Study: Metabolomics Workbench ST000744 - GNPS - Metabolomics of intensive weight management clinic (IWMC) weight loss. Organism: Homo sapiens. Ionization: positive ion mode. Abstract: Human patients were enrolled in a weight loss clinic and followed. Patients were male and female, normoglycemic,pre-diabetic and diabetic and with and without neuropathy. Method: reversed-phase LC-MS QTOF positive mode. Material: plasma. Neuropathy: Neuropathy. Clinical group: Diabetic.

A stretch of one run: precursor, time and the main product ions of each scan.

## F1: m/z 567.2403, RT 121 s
strong (>30%): 567.240
medium (5-30%): 59.062 526.244 532.439 549.468
weak (<5%): 294.249 319.206 377.348 391.371 407.307 447.284 503.449 507.279 507.325 507.357 509.372 509.411 531.460 532.373 549.449 550.455 565.412

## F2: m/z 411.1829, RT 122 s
strong (>30%): 133.064 411.180
medium (5-30%): 243.108 296.188 304.703 369.117 370.205 375.328 393.338
weak (<5%): 111.047 213.091 291.216 394.339

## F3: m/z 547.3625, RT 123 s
strong (>30%): 547.361
medium (5-30%): 59.062
weak (<5%): 119.083 323.278 443.314 487.294 487.318 529.436 530.364 531.274 545.535 545.609

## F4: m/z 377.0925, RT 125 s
strong (>30%): 321.031 377.093
medium (5-30%): 147.019 195.125 256.963
weak (<5%): 89.060 119.024 129.011 133.088 151.098 175.016 217.053 223.060 241.065 261.043 274.980 295.192 359.101 359.304

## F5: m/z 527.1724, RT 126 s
strong (>30%): 510.191 510.409 527.175
medium (5-30%): 89.059 133.086 327.205 328.207 454.127
weak (<5%): 134.089 177.111 178.116 471.106 509.405

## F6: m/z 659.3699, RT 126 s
strong (>30%): 129.101 659.374
medium (5-30%): 87.056 459.285 583.364
weak (<5%): 460.267 460.297 553.254 599.286 599.372 642.486

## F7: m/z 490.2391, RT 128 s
strong (>30%): 321.027 377.093 378.095 434.158
medium (5-30%): 147.020 322.033 433.157 455.333

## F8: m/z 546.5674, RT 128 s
strong (>30%): 341.304 487.281
medium (5-30%): 59.061 146.983 529.372 544.626
weak (<5%): 363.281

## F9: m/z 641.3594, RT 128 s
strong (>30%): 111.091 641.363
medium (5-30%): 531.265 581.259
weak (<5%): 153.137 419.228 581.341 581.367 581.429 605.226 624.473

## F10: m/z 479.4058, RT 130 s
strong (>30%): 479.407
medium (5-30%): 59.062
weak (<5%): 102.126 299.192 378.216 419.194 433.408 443.363 443.384 461.362 461.383 461.416 462.340 462.361

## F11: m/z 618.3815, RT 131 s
strong (>30%): 618.380
medium (5-30%): 88.113
weak (<5%): 531.274 558.445

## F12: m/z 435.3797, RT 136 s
strong (>30%): 435.375
medium (5-30%): 59.062 149.023 377.199 399.319 417.344
weak (<5%): 95.083 102.135 165.043 225.068 229.000 279.220 291.161 291.243 354.319 377.143 377.310 389.335 399.332 417.300 417.381 418.218

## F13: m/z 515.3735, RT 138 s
strong (>30%): 515.372
medium (5-30%): 247.168 265.179 273.183 291.196 498.423
weak (<5%): 411.173 411.189 434.409 444.396 452.414 453.384 462.390 462.414 480.430

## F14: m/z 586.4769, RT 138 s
strong (>30%): 586.485
medium (5-30%): 281.248 317.272 372.232 373.236 533.461 551.473 569.479
weak (<5%): 133.086 217.195 235.203 253.218 263.240 271.232 279.234 289.235 297.245 299.259 371.235 505.460 515.454 568.418

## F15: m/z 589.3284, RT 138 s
strong (>30%): 589.331
medium (5-30%): 59.063
weak (<5%): 281.249 282.255 311.258 531.279 572.503

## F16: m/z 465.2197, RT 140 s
strong (>30%): 220.123 235.147 331.146
medium (5-30%): 223.147 225.068 237.169 281.112 299.117 313.132 384.327 405.220 429.379 447.306 447.375 448.256 448.350
weak (<5%): 119.081 223.169 234.142 315.220 448.394

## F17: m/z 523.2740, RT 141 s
strong (>30%): 523.274
medium (5-30%): 59.062 469.402 487.413 505.427
weak (<5%): 184.072 211.102 235.145 347.290 363.279 371.322 389.354 391.364 403.213 435.345 445.398 463.227 463.313 465.330 505.336 506.369 506.424

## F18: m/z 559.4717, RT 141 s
strong (>30%): 559.476
medium (5-30%): 506.433 524.443
weak (<5%): 59.063 121.098 133.100 225.184 243.204 261.205 262.208 281.245 329.257 417.386 439.212 463.380 470.391 523.451 541.303 541.413 541.468 542.445 542.475

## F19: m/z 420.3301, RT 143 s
strong (>30%): 171.137 420.327
medium (5-30%): 321.207 321.223 325.040 379.150 385.295 403.312
weak (<5%): 88.112

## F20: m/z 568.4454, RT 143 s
strong (>30%): 568.446
medium (5-30%): 269.248 375.323 465.225 465.241 465.258 497.455 510.353 510.374 515.442 533.433 533.460 551.472
weak (<5%): 184.070 399.323 497.425 508.212 515.358 524.387 545.399 550.465 551.414

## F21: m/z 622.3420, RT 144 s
strong (>30%): 622.343
medium (5-30%): 562.322
weak (<5%): 104.107 162.949 184.074 317.109 323.228 417.340 447.222 459.225 503.250 506.294 524.397 546.354 559.482 563.306 587.469 604.487 605.430 605.470 605.489

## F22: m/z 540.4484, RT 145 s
strong (>30%): 327.203 540.449
medium (5-30%): 89.060 133.085 177.111 523.424
weak (<5%): 221.140 283.176 505.426

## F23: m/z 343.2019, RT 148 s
strong (>30%): 302.148 343.204
medium (5-30%): 163.074 301.143 325.246
weak (<5%): 325.205 326.308

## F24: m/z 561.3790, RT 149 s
strong (>30%): 561.386
weak (<5%): 59.062 281.251 321.236 441.162 501.360 525.474 526.376 543.448 543.473 544.465 559.614

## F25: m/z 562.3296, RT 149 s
strong (>30%): 562.331
medium (5-30%): 503.261 545.289
weak (<5%): 59.062 104.108 119.085 133.100 263.128 411.187 411.208 527.391 544.458 544.493 545.322 545.345 545.378 545.449 560.537 560.603

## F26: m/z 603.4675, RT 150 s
strong (>30%): 321.212 603.470

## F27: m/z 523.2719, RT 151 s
strong (>30%): 505.428 523.277
medium (5-30%): 59.063 345.300 363.328 403.216 445.406 463.222 469.401 487.416
weak (<5%): 88.114 279.229 443.344 505.353

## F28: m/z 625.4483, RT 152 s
strong (>30%): 625.449
weak (<5%): 59.062 343.194 343.222 524.376 572.457 608.442 608.529 617.501

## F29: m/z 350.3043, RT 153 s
strong (>30%): 151.098 309.209 309.237 333.012 333.303
medium (5-30%): 57.070 89.069 105.036 149.023 184.026 224.118 237.226 266.221 297.911 315.224 333.315
weak (<5%): 95.088 133.083

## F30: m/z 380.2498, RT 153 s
strong (>30%): 102.127 321.210
medium (5-30%): 149.023 339.188 363.315 380.244

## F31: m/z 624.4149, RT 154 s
strong (>30%): 571.484 607.461 624.406
medium (5-30%): 59.061 403.308 589.437 589.488 606.429 607.419 607.552
weak (<5%): 85.099 87.046 506.283 564.367 571.437 571.458

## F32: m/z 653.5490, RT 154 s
strong (>30%): 581.241 637.306 653.544
medium (5-30%): 525.180
weak (<5%): 59.062

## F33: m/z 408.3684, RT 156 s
strong (>30%): 195.123 391.344 408.372
medium (5-30%): 89.060 133.086 177.112
weak (<5%): 151.096

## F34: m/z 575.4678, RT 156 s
strong (>30%): 557.461 575.472
medium (5-30%): 389.343 403.357 461.370
weak (<5%): 149.022 206.084 277.214 279.166 280.164 403.334 425.342 441.383 443.352 445.339 475.384 515.319 515.346 521.437 531.287 539.438 539.458

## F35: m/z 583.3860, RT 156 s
strong (>30%): 219.174 583.390

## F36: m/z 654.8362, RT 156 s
strong (>30%): 581.247 582.251 637.309 638.314
medium (5-30%): 337.025 393.089 525.185 526.188

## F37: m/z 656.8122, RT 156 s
strong (>30%): 583.249 637.309 639.316
medium (5-30%): 527.185 581.245 582.245 640.320 654.338 656.813
weak (<5%): 525.181 584.257

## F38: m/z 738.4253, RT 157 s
strong (>30%): 738.425
medium (5-30%): 102.128 581.244 637.305
weak (<5%): 101.107 102.091 525.185 721.457

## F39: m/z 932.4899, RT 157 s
strong (>30%): 637.309 654.338
medium (5-30%): 581.242 932.490

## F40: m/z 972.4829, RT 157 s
strong (>30%): 637.309 654.335
medium (5-30%): 581.246 638.312 972.487

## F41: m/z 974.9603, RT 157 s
strong (>30%): 637.308 659.293 974.965
medium (5-30%): 581.245 638.311 654.333 660.294
weak (<5%): 966.449

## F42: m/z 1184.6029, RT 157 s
strong (>30%): 531.276 1184.609
medium (5-30%): 397.201 548.301 637.308

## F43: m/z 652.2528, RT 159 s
strong (>30%): 635.297
medium (5-30%): 184.074 579.230

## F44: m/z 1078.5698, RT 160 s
strong (>30%): 531.277 1078.576
medium (5-30%): 548.307
weak (<5%): 397.203

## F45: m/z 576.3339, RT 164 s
strong (>30%): 531.277 576.335
medium (5-30%): 119.085 263.126 397.202 558.462
weak (<5%): 133.065 280.160 411.180 559.312

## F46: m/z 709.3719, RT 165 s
strong (>30%): 343.190 601.318 709.378
medium (5-30%): 243.099 545.259 635.303 673.420
weak (<5%): 199.072 299.163 545.281 553.252 649.408 649.447 661.317 692.484

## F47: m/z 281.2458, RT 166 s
strong (>30%): 149.023 150.026 151.027
medium (5-30%): 121.029 206.090 207.089 281.246
weak (<5%): 122.028 123.033 205.086 245.225 263.234

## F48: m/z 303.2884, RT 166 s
strong (>30%): 59.064 89.056 107.069 138.969 182.982 220.967 222.199 285.169 286.249 303.285
medium (5-30%): 88.114 95.085 155.033 165.022 244.124

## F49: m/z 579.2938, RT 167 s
strong (>30%): 301.140
medium (5-30%): 543.478 561.492 570.917 579.302

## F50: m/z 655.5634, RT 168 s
strong (>30%): 638.312 655.563
medium (5-30%): 59.062 582.245
weak (<5%): 526.186 581.243

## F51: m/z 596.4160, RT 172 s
strong (>30%): 403.358 561.491 579.499 596.420
medium (5-30%): 137.060 279.233 525.468 543.372 543.481 578.488
weak (<5%): 579.387

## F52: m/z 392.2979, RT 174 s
strong (>30%): 149.023 150.026
medium (5-30%): 167.034 168.034 279.155 280.170
weak (<5%): 279.175

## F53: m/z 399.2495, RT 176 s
strong (>30%): 399.255
medium (5-30%): 199.072 299.162 317.123 364.331 381.316 382.336
weak (<5%): 57.071 59.062 88.114 98.981 101.098 109.105 119.091 121.100 143.009 175.020 189.178 193.123 338.968 371.361 381.358

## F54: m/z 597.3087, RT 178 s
strong (>30%): 562.493 579.507 597.314
medium (5-30%): 59.063 245.227 263.238 281.249 299.260 317.271 544.490 561.491 580.499
weak (<5%): 193.156 207.175 401.314 407.397 437.372 455.141 526.454 537.313 579.439 580.525

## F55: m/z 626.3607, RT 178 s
strong (>30%): 626.353
medium (5-30%): 88.114 301.144 346.256 433.371 433.385 458.293 591.461 591.488 609.396 609.452 609.481
weak (<5%): 167.066 177.123 233.174 275.087 279.232 348.293 444.291 573.468 573.485 609.420

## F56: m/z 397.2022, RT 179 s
strong (>30%): 119.085 397.202
medium (5-30%): 133.062 155.031 263.126 263.145 379.364
weak (<5%): 83.048 91.057 107.082 111.042 131.034 135.077 173.043 173.100 339.199

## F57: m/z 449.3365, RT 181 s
strong (>30%): 59.062
medium (5-30%): 239.145 301.139 431.347 431.411
weak (<5%): 85.101 299.295

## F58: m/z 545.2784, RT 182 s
strong (>30%): 435.170 545.282
medium (5-30%): 183.042 229.004 379.109

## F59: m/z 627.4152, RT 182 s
strong (>30%): 219.174 627.418
medium (5-30%): 434.371 610.404

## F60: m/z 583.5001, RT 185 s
strong (>30%): 583.494
medium (5-30%): 59.063 219.175 297.128 299.146 301.139 523.218 548.472
weak (<5%): 287.252 302.149 391.228 443.174 449.198 482.225 523.182 523.191 523.270 530.432 547.494 547.527 565.500 566.473

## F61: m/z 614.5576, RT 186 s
strong (>30%): 281.248 299.257 317.270 561.486 579.498 597.510
medium (5-30%): 245.226 263.236

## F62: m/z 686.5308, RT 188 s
strong (>30%): 669.506
medium (5-30%): 391.284 487.306 686.534
weak (<5%): 279.159 501.326

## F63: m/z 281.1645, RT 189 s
strong (>30%): 149.023 150.026 151.028
medium (5-30%): 121.028 205.088 206.091 207.092 281.165
weak (<5%): 122.033
